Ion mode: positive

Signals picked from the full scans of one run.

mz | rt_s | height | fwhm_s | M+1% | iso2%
580.578 | 1021 | 5.4e2 | 143 | - | -
582.591 | 1021 | 3.9e2 | 99 | 44 | -
698.617 | 1021 | 2.5e2 | 16 | - | -
584.511 | 1021 | 2.2e2 | 14 | - | -
959.564 | 1022 | 5.0e2 | 7 | 57 | 20
604.578 | 1022 | 4.8e2 | 144 | - | -
613.505 | 1022 | 2.6e2 | 5 | - | -
612.536 | 1022 | 2.5e2 | 4 | - | -
589.541 | 1022 | 2.4e2 | 47 | - | -
553.546 | 1022 | 2.4e2 | 42 | - | -
664.666 | 1022 | 2.4e2 | 32 | - | -
642.589 | 1022 | 2.3e2 | 4 | - | -
545.474 | 1022 | 2.0e2 | 6 | - | -
616.575 | 1022 | 3.6e2 | 89 | - | -
565.540 | 1022 | 2.8e2 | 5 | - | -
533.482 | 1022 | 2.5e2 | 22 | - | -
635.615 | 1022 | 2.5e2 | 9 | - | -
928.558 | 1022 | 2.3e2 | 6 | 58 | -
479.431 | 1022 | 2.3e2 | 30 | - | -
455.410 | 1022 | 2.0e2 | 10 | - | -
461.384 | 1022 | 2.0e2 | 66 | - | -
524.514 | 1023 | 4.7e2 | 68 | - | -
454.416 | 1023 | 4.0e2 | 5 | - | -
593.573 | 1023 | 3.1e2 | 15 | - | -
642.579 | 1023 | 2.5e2 | 12 | - | -
700.617 | 1023 | 2.5e2 | 6 | - | -
602.563 | 1023 | 3.8e2 | 137 | - | -
630.589 | 1023 | 3.3e2 | 42 | - | -
603.551 | 1023 | 2.4e2 | 3 | - | -
587.503 | 1023 | 2.2e2 | 4 | - | -
626.559 | 1023 | 2.1e2 | 5 | - | -
644.605 | 1024 | 3.2e2 | 90 | - | -
630.593 | 1024 | 3.1e2 | 10 | - | -
600.537 | 1024 | 3.1e2 | 32 | - | -
605.575 | 1024 | 2.8e2 | 15 | - | -
684.607 | 1024 | 2.4e2 | 14 | - | -
498.501 | 1024 | 2.2e2 | 33 | - | -
525.517 | 1024 | 2.1e2 | 5 | - | -
658.628 | 1024 | 2.1e2 | 8 | - | -
633.607 | 1024 | 2.0e2 | 11 | - | -
592.579 | 1025 | 5.5e2 | 147 | - | -
556.474 | 1025 | 2.6e2 | 5 | - | -
638.652 | 1025 | 2.5e2 | 13 | - | -
481.453 | 1025 | 2.0e2 | 5 | - | -
618.593 | 1025 | 4.6e2 | 135 | - | -
549.513 | 1025 | 2.8e2 | 19 | - | -
493.448 | 1025 | 2.4e2 | 19 | - | -
485.388 | 1025 | 2.0e2 | 23 | - | -
622.621 | 1026 | 4.3e2 | 89 | - | -
614.532 | 1026 | 4.0e2 | 11 | - | -
577.544 | 1026 | 3.0e2 | 40 | - | -
523.497 | 1026 | 2.7e2 | 20 | - | -
621.611 | 1026 | 2.6e2 | 20 | - | -
598.527 | 1026 | 2.1e2 | 27 | - | -
528.429 | 1026 | 3.3e2 | 21 | - | -
537.514 | 1026 | 3.1e2 | 50 | - | -
603.563 | 1026 | 2.0e2 | 3 | - | -
668.602 | 1026 | 2.0e2 | 14 | - | -
440.365 | 1027 | 2.7e2 | 7 | - | -
531.458 | 1027 | 2.2e2 | 8 | - | -
660.637 | 1027 | 2.8e2 | 29 | - | -
670.596 | 1027 | 2.6e2 | 20 | - | -
624.633 | 1027 | 2.5e2 | 6 | - | -
547.497 | 1027 | 2.4e2 | 31 | - | -
649.637 | 1027 | 2.0e2 | 16 | - | -
606.594 | 1028 | 5.2e2 | 136 | 55 | -
482.445 | 1028 | 3.9e2 | 14 | - | -
554.560 | 1028 | 3.3e2 | 78 | - | -
600.538 | 1028 | 3.2e2 | 20 | - | -
628.568 | 1028 | 3.1e2 | 37 | - | -
529.439 | 1028 | 2.6e2 | 23 | - | -
530.468 | 1028 | 2.6e2 | 14 | - | -
581.579 | 1028 | 2.4e2 | 91 | - | -
451.400 | 1028 | 2.1e2 | 20 | - | -
570.479 | 1028 | 3.1e2 | 29 | - | -
557.470 | 1028 | 2.2e2 | 18 | - | -
450.406 | 1028 | 2.1e2 | 72 | - | -
526.431 | 1028 | 2.0e2 | 45 | - | -
620.608 | 1029 | 5.1e2 | 54 | - | -
608.607 | 1029 | 4.9e2 | 14 | - | -
517.443 | 1029 | 2.3e2 | 48 | - | -
424.380 | 1029 | 2.3e2 | 71 | - | -
462.405 | 1029 | 2.1e2 | 58 | - | -
558.499 | 1029 | 2.6e2 | 47 | - | -
633.612 | 1029 | 2.0e2 | 9 | - | -
647.624 | 1029 | 2.0e2 | 46 | - | -
452.418 | 1030 | 2.6e2 | 19 | - | -
572.484 | 1030 | 3.7e2 | 4 | - | -
621.604 | 1030 | 2.5e2 | 19 | - | -
619.592 | 1030 | 2.3e2 | 21 | - | -
763.516 | 1031 | 5.7e2 | 6 | - | -
694.499 | 1031 | 2.3e2 | 7 | - | -
451.401 | 1031 | 2.0e2 | 9 | - | -
764.535 | 1032 | 6.4e2 | 6 | 49 | -
750.525 | 1032 | 4.7e2 | 6 | 57 | 19
615.531 | 1032 | 2.5e2 | 20 | - | -
708.517 | 1032 | 2.1e2 | 7 | - | -
467.428 | 1032 | 2.1e2 | 12 | - | -
663.460 | 1032 | 3.9e2 | 7 | 51 | -
656.583 | 1032 | 2.9e2 | 12 | - | -
593.580 | 1032 | 2.8e2 | 43 | - | -
507.459 | 1032 | 2.5e2 | 4 | - | -
553.549 | 1032 | 2.3e2 | 3 | - | -
603.564 | 1032 | 2.0e2 | 5 | - | -
484.390 | 1033 | 3.3e2 | 130 | - | -
438.399 | 1033 | 2.6e2 | 163 | - | -
640.570 | 1033 | 2.1e2 | 9 | - | -
686.643 | 1033 | 2.0e2 | 11 | - | -
556.468 | 1033 | 2.6e2 | 42 | - | -
586.523 | 1034 | 3.0e2 | 5 | - | -
605.579 | 1034 | 2.5e2 | 8 | - | -
419.330 | 1034 | 2.4e2 | 27 | - | -
477.419 | 1034 | 2.0e2 | 19 | - | -
572.494 | 1035 | 3.9e2 | 6 | - | -
549.511 | 1035 | 2.9e2 | 34 | - | -
573.489 | 1035 | 2.7e2 | 4 | - | -
530.463 | 1035 | 2.4e2 | 7 | - | -
642.587 | 1035 | 2.4e2 | 11 | - | -
631.584 | 1035 | 2.0e2 | 5 | - | -
520.485 | 1035 | 4.2e2 | 79 | - | -
624.636 | 1035 | 2.7e2 | 7 | - | -
612.545 | 1035 | 2.5e2 | 5 | - | -
542.454 | 1035 | 2.4e2 | 10 | - | -
601.516 | 1035 | 2.2e2 | 4 | - | -
584.506 | 1035 | 2.1e2 | 13 | - | -
574.530 | 1036 | 3.9e2 | 94 | - | -
551.530 | 1036 | 3.1e2 | 24 | - | -
674.650 | 1036 | 2.6e2 | 60 | - | -
635.626 | 1036 | 2.3e2 | 21 | - | -
506.468 | 1036 | 4.0e2 | 82 | - | -
598.534 | 1036 | 2.5e2 | 9 | - | -
658.619 | 1037 | 2.5e2 | 12 | - | -
603.552 | 1037 | 2.3e2 | 9 | - | -
640.579 | 1037 | 2.2e2 | 9 | - | -
684.204 | 1037 | 5.3e2 | 8 | - | -
648.637 | 1037 | 3.9e2 | 56 | - | -
561.510 | 1037 | 2.6e2 | 39 | - | -
553.547 | 1037 | 2.6e2 | 35 | - | -
635.621 | 1037 | 2.4e2 | 31 | - | -
632.607 | 1038 | 4.4e2 | 89 | - | -
685.204 | 1038 | 3.9e2 | 9 | - | -
586.523 | 1038 | 3.2e2 | 25 | 58 | -
686.203 | 1038 | 3.1e2 | 9 | 47 | 26
660.636 | 1038 | 3.0e2 | 39 | - | -
607.588 | 1038 | 2.6e2 | 6 | - | -
676.664 | 1038 | 2.6e2 | 26 | - | -
525.514 | 1038 | 2.3e2 | 7 | - | -
610.622 | 1038 | 3.4e2 | 13 | 44 | -
440.365 | 1038 | 2.9e2 | 6 | - | -
468.448 | 1038 | 2.4e2 | 6 | - | -
539.537 | 1038 | 2.1e2 | 4 | - | -
572.489 | 1039 | 3.8e2 | 9 | - | -
509.477 | 1039 | 2.5e2 | 7 | - | -
658.626 | 1040 | 2.4e2 | 3 | 56 | -
623.625 | 1041 | 2.1e2 | 21 | - | -
551.527 | 1041 | 3.0e2 | 11 | - | -
477.414 | 1041 | 2.0e2 | 8 | - | -
608.607 | 1042 | 4.9e2 | 33 | 52 | -
582.590 | 1042 | 3.7e2 | 30 | 43 | -
542.460 | 1042 | 2.8e2 | 3 | - | -
517.444 | 1042 | 2.4e2 | 3 | - | -
678.679 | 1042 | 2.0e2 | 33 | 41 | -
650.650 | 1042 | 3.2e2 | 63 | - | -
565.546 | 1042 | 3.1e2 | 86 | - | -
594.592 | 1043 | 5.5e2 | 50 | - | -
454.408 | 1043 | 3.1e2 | 3 | - | -
598.543 | 1043 | 2.8e2 | 3 | - | -
476.423 | 1043 | 2.2e2 | 186 | - | -
557.473 | 1043 | 2.0e2 | 11 | - | -
646.622 | 1043 | 3.4e2 | 88 | - | -
587.501 | 1043 | 2.5e2 | 3 | - | -
539.529 | 1043 | 2.5e2 | 26 | - | -
575.527 | 1043 | 2.5e2 | 46 | - | -
396.344 | 1043 | 2.2e2 | 63 | - | -
481.447 | 1043 | 2.1e2 | 30 | - | -
634.622 | 1044 | 4.5e2 | 88 | - | -
766.546 | 1044 | 4.2e2 | 3 | 56 | -
771.500 | 1044 | 3.1e2 | 3 | - | -
519.464 | 1044 | 2.6e2 | 62 | - | -
816.638 | 1044 | 2.4e2 | 5 | 55 | -
545.476 | 1044 | 2.2e2 | 21 | - | -
621.609 | 1044 | 2.7e2 | 28 | - | -
533.480 | 1044 | 2.5e2 | 20 | - | -
567.558 | 1044 | 2.3e2 | 5 | - | -
531.458 | 1044 | 2.2e2 | 14 | - | -
571.485 | 1044 | 2.2e2 | 2 | - | -
568.574 | 1045 | 3.3e2 | 20 | - | -
772.613 | 1046 | 2.7e2 | 5 | - | -
581.581 | 1046 | 2.1e2 | 4 | - | -
728.595 | 1046 | 3.5e2 | 5 | 49 | -
528.429 | 1046 | 3.3e2 | 22 | - | -
424.382 | 1046 | 2.1e2 | 20 | - | -
797.514 | 1047 | 9.9e2 | 4 | 55 | 18
806.575 | 1047 | 5.3e2 | 4 | 51 | -
766.511 | 1047 | 4.5e2 | 3 | 61 | -
586.515 | 1047 | 3.1e2 | 6 | - | -
676.659 | 1047 | 2.7e2 | 4 | - | -
615.529 | 1047 | 2.7e2 | 13 | - | -
813.491 | 1047 | 2.5e2 | 4 | 63 | -
748.445 | 1047 | 2.4e2 | 3 | - | -
468.453 | 1047 | 2.0e2 | 4 | - | -
792.558 | 1047 | 2.6e3 | 3 | 53 | 16
862.603 | 1047 | 2.2e2 | 3 | 63 | -
698.614 | 1047 | 2.0e2 | 6 | - | -
684.579 | 1048 | 4.0e2 | 3 | 54 | -
540.545 | 1048 | 3.6e2 | 55 | - | -
624.631 | 1048 | 3.0e2 | 15 | - | -
607.593 | 1048 | 2.7e2 | 29 | - | -
642.582 | 1048 | 2.7e2 | 31 | - | -
551.533 | 1048 | 2.5e2 | 5 | - | -
664.663 | 1048 | 2.5e2 | 24 | - | -
591.559 | 1048 | 2.3e2 | 6 | - | -
674.654 | 1048 | 2.4e2 | 10 | - | -
612.539 | 1048 | 2.3e2 | 20 | - | -
652.660 | 1048 | 2.1e2 | 14 | - | -
698.623 | 1048 | 2.1e2 | 11 | - | -
656.588 | 1049 | 2.6e2 | 16 | - | -
620.607 | 1049 | 5.0e2 | 34 | - | -
640.554 | 1049 | 3.3e2 | 5 | 61 | -
624.638 | 1049 | 2.7e2 | 7 | 54 | -
633.602 | 1049 | 2.4e2 | 6 | - | -
638.657 | 1049 | 2.3e2 | 5 | - | -
623.613 | 1049 | 2.2e2 | 3 | - | -
609.613 | 1049 | 2.2e2 | 5 | - | -
654.589 | 1049 | 2.1e2 | 5 | - | -
636.635 | 1050 | 4.0e2 | 89 | - | -
684.591 | 1050 | 3.3e2 | 3 | - | -
571.481 | 1050 | 2.2e2 | 8 | - | -
477.417 | 1050 | 2.1e2 | 13 | - | -
596.508 | 1050 | 3.1e2 | 7 | - | -
595.596 | 1050 | 2.6e2 | 59 | - | -
601.505 | 1050 | 2.5e2 | 4 | - | -
626.554 | 1050 | 2.0e2 | 14 | - | -
552.541 | 1051 | 5.8e2 | 20 | - | -
585.495 | 1051 | 2.0e2 | 15 | - | -
599.522 | 1051 | 2.0e2 | 23 | - | -
570.483 | 1051 | 2.9e2 | 20 | - | -
542.460 | 1051 | 2.3e2 | 9 | - | -
508.483 | 1052 | 4.6e2 | 60 | - | -
469.413 | 1052 | 2.5e2 | 5 | - | -
638.644 | 1052 | 2.4e2 | 5 | - | -
529.436 | 1052 | 2.3e2 | 8 | - | -
637.635 | 1052 | 2.0e2 | 10 | - | -
558.494 | 1052 | 2.6e2 | 19 | - | -
557.461 | 1052 | 2.4e2 | 4 | - | -
619.594 | 1052 | 2.2e2 | 6 | - | -
630.590 | 1053 | 3.3e2 | 28 | - | -
464.421 | 1053 | 2.8e2 | 79 | - | -
573.491 | 1053 | 2.4e2 | 4 | - | -
587.515 | 1053 | 2.1e2 | 11 | - | -
478.437 | 1053 | 3.0e2 | 83 | - | -
605.573 | 1053 | 2.4e2 | 18 | - | -
676.661 | 1053 | 2.3e2 | 12 | - | -
658.623 | 1053 | 2.2e2 | 14 | 60 | -
454.409 | 1054 | 3.3e2 | 6 | - | -
598.532 | 1054 | 2.2e2 | 15 | - | -
542.453 | 1054 | 2.1e2 | 5 | - | -
670.594 | 1054 | 2.9e2 | 11 | - | -
572.508 | 1055 | 2.8e2 | 4 | - | -
531.454 | 1055 | 2.7e2 | 19 | - | -
672.633 | 1055 | 2.4e2 | 40 | - | -
612.553 | 1055 | 2.3e2 | 4 | - | -
619.590 | 1055 | 2.2e2 | 13 | - | -
445.330 | 1057 | 2.6e2 | 29 | - | -
401.291 | 1057 | 2.3e2 | 50 | 26 | -
584.505 | 1057 | 2.1e2 | 16 | - | -
686.640 | 1057 | 2.1e2 | 20 | - | -
487.389 | 1057 | 2.0e2 | 11 | - | -
572.495 | 1058 | 3.2e2 | 3 | - | -
628.568 | 1058 | 2.2e2 | 2 | - | -
699.507 | 1059 | 2.8e2 | 6 | 70 | -
466.434 | 1061 | 2.9e2 | 88 | - | -
468.444 | 1061 | 2.6e2 | 6 | - | -
573.491 | 1061 | 2.5e2 | 5 | - | -
609.607 | 1061 | 2.2e2 | 15 | - | -
584.509 | 1061 | 2.1e2 | 6 | - | -
591.562 | 1061 | 2.8e2 | 33 | - | -
547.494 | 1061 | 2.6e2 | 40 | - | -
529.443 | 1062 | 2.8e2 | 12 | - | -
577.547 | 1062 | 2.7e2 | 6 | - | -
517.443 | 1062 | 2.4e2 | 24 | - | -
491.433 | 1062 | 2.3e2 | 47 | - | -
546.499 | 1062 | 3.6e2 | 60 | - | -
482.460 | 1062 | 3.4e2 | 20 | - | -
523.498 | 1062 | 3.0e2 | 39 | - | -
533.476 | 1062 | 2.8e2 | 12 | - | -
579.557 | 1062 | 2.7e2 | 8 | - | -
530.465 | 1062 | 2.7e2 | 28 | - | -
410.361 | 1062 | 2.7e2 | 89 | - | -
452.419 | 1062 | 2.6e2 | 31 | - | -
656.585 | 1062 | 2.6e2 | 10 | - | -
567.564 | 1062 | 2.4e2 | 20 | - | -
610.618 | 1063 | 3.6e2 | 15 | - | -
535.498 | 1063 | 3.1e2 | 74 | - | -
542.454 | 1063 | 2.5e2 | 8 | - | -
575.522 | 1063 | 2.4e2 | 9 | - | -
605.576 | 1063 | 2.2e2 | 7 | - | -
516.451 | 1063 | 2.2e2 | 13 | - | -
475.400 | 1063 | 2.3e2 | 71 | - | -
481.444 | 1063 | 2.2e2 | 9 | - | -
473.378 | 1063 | 2.0e2 | 11 | - | -
586.516 | 1064 | 3.3e2 | 10 | - | -
507.460 | 1064 | 2.6e2 | 7 | - | -
525.514 | 1064 | 2.3e2 | 20 | - | -
454.406 | 1064 | 3.7e2 | 9 | - | -
672.629 | 1064 | 2.1e2 | 7 | - | -
572.493 | 1065 | 3.8e2 | 6 | - | -
507.464 | 1065 | 2.6e2 | 42 | - | -
674.648 | 1065 | 2.6e2 | 20 | - | -
676.667 | 1065 | 2.4e2 | 9 | 54 | -
589.541 | 1065 | 2.3e2 | 11 | - | -
615.533 | 1065 | 2.3e2 | 7 | - | -
612.542 | 1065 | 2.2e2 | 10 | - | -
623.624 | 1065 | 2.0e2 | 11 | - | -
566.561 | 1066 | 5.1e2 | 10 | - | -
521.481 | 1066 | 2.9e2 | 56 | - | -
512.513 | 1066 | 2.7e2 | 13 | - | -
544.483 | 1066 | 2.6e2 | 15 | - | -
503.428 | 1066 | 2.6e2 | 50 | - | -
571.487 | 1066 | 2.5e2 | 14 | - | -
565.551 | 1066 | 2.5e2 | 4 | - | -
638.652 | 1066 | 2.3e2 | 13 | - | -
603.551 | 1066 | 2.2e2 | 14 | - | -
559.492 | 1066 | 2.1e2 | 43 | - | -
633.609 | 1066 | 2.0e2 | 10 | - | -
690.682 | 1066 | 2.0e2 | 26 | - | -
528.433 | 1066 | 3.3e2 | 16 | - | -
624.637 | 1066 | 3.2e2 | 5 | - | -
684.605 | 1066 | 2.9e2 | 15 | - | -
519.460 | 1066 | 2.8e2 | 8 | - | -
533.479 | 1066 | 2.7e2 | 4 | - | -
505.446 | 1066 | 2.6e2 | 72 | - | -
493.449 | 1066 | 2.6e2 | 27 | - | -
598.524 | 1066 | 2.3e2 | 8 | - | -
476.420 | 1066 | 2.2e2 | 16 | - | -
649.630 | 1066 | 2.2e2 | 3 | - | -
481.450 | 1066 | 2.2e2 | 8 | - | -
451.402 | 1066 | 2.2e2 | 30 | - | -
543.456 | 1066 | 2.1e2 | 22 | - | -
600.531 | 1067 | 3.2e2 | 5 | - | -
568.579 | 1067 | 3.0e2 | 4 | 44 | -
537.511 | 1067 | 3.0e2 | 7 | - | -
561.512 | 1067 | 2.4e2 | 7 | - | -
557.470 | 1067 | 2.2e2 | 14 | - | -
419.337 | 1067 | 2.1e2 | 23 | - | -
433.354 | 1067 | 2.1e2 | 18 | - | -
424.380 | 1067 | 2.1e2 | 5 | - | -
599.518 | 1067 | 2.0e2 | 3 | - | -
465.416 | 1067 | 2.4e2 | 43 | - | -
479.434 | 1067 | 2.4e2 | 32 | - | -
463.401 | 1067 | 2.4e2 | 51 | - | -
545.474 | 1067 | 2.3e2 | 12 | - | -
495.464 | 1067 | 2.3e2 | 41 | - | -
489.410 | 1067 | 2.3e2 | 10 | - | -
477.417 | 1067 | 2.2e2 | 10 | - | -
144.984 | 1068 | 6.5e2 | 15 | - | -
146.985 | 1068 | 4.3e2 | 16 | - | -
103.960 | 1068 | 3.0e2 | 16 | - | -
486.823 | 1068 | 1.3e3 | 3 | 35 | 49
527.851 | 1068 | 8.7e2 | 3 | 36 | -
484.829 | 1068 | 2.9e2 | 3 | - | -
445.801 | 1068 | 2.3e2 | 3 | - | -
111.019 | 1069 | 9.2e2 | 2 | - | -
190.984 | 1069 | 6.4e2 | 2 | - | -
336.880 | 1069 | 5.8e2 | 2 | - | -
338.878 | 1069 | 5.6e2 | 2 | 29 | 65
334.883 | 1069 | 4.2e2 | 2 | - | -
100.512 | 1069 | 3.6e2 | 2 | - | -
152.958 | 1069 | 3.1e2 | 3 | - | -
304.889 | 1069 | 3.0e2 | 2 | - | -
194.983 | 1069 | 2.9e2 | 2 | - | -
102.511 | 1069 | 5.9e2 | 2 | - | -
103.511 | 1069 | 3.9e2 | 2 | - | -
287.863 | 1069 | 3.5e2 | 2 | - | -
289.860 | 1069 | 3.4e2 | 3 | - | -
104.511 | 1069 | 2.7e2 | 2 | - | -
107.966 | 1069 | 2.3e2 | 3 | - | -
139.930 | 1070 | 5.4e2 | 3 | - | -
180.958 | 1070 | 5.4e2 | 3 | - | -
141.927 | 1070 | 5.3e2 | 2 | 12 | -
223.995 | 1070 | 2.5e2 | 4 | - | -
158.964 | 1070 | 7.7e2 | 19 | - | -
174.960 | 1070 | 4.7e2 | 2 | - | -
133.934 | 1070 | 2.2e2 | 3 | - | -
284.839 | 1070 | 2.2e2 | 2 | - | -
131.934 | 1071 | 4.4e2 | 3 | - | -
128.956 | 1071 | 2.7e2 | 19 | - | -
110.021 | 1073 | 4.8e2 | 15 | - | -
149.958 | 1073 | 3.2e2 | 11 | - | -
299.896 | 1073 | 2.1e2 | 4 | - | -
182.987 | 1074 | 6.8e2 | 13 | - | -
154.994 | 1074 | 5.2e2 | 15 | - | -
295.888 | 1074 | 2.6e2 | 9 | - | -
130.971 | 1075 | 4.0e2 | 21 | - | -
141.958 | 1076 | 1.0e3 | 35 | - | -
258.890 | 1076 | 4.1e2 | 15 | - | -
111.980 | 1076 | 2.4e2 | 18 | - | -
113.963 | 1079 | 8.6e2 | 30 | - | -
287.892 | 1079 | 5.3e2 | 12 | 17 | -
246.868 | 1079 | 3.1e2 | 15 | - | -
